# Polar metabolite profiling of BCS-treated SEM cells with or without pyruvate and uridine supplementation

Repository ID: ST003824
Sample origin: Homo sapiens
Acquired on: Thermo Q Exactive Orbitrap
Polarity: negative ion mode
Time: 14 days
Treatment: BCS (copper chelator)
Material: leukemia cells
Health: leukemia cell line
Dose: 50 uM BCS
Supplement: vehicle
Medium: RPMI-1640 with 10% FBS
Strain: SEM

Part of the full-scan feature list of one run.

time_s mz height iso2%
696 172.958 1.4e5 -
696 198.060 1.1e5 -
696 175.017 9.8e4 -
696 153.990 8.5e4 -
696 173.118 7.5e4 -
697 396.961 2.2e5 -
697 257.981 1.1e5 -
697 267.036 3.2e5 -
697 643.119 1.6e5 17
697 744.087 1.6e5 -
697 219.968 1.1e5 -
697 371.539 8.7e4 -
697 277.056 7.1e4 -
699 313.004 1.1e6 -
699 115.076 9.7e5 -
699 390.982 7.2e5 5
699 389.985 2.2e5 -
699 468.959 1.2e5 -
699 122.033 7.8e4 -
699 126.020 7.7e4 -
700 170.009 6.6e4 -
701 312.008 2.9e5 -
701 427.054 1.7e5 -
701 409.099 1.3e5 -
701 314.006 8.3e4 -
702 123.999 1.2e6 -
702 100.988 1.5e5 -
702 441.050 1.3e5 -
702 277.018 9.8e4 -
702 197.999 9.7e4 -
703 265.020 4.7e5 -
703 306.985 2.8e5 -
703 257.981 2.2e5 -
703 393.048 1.9e5 -
703 364.991 1.8e5 -
703 392.052 5.7e4 -
703 307.012 4.4e5 -
703 87.009 4.0e5 -
703 273.006 2.0e5 -
703 288.917 1.1e5 -
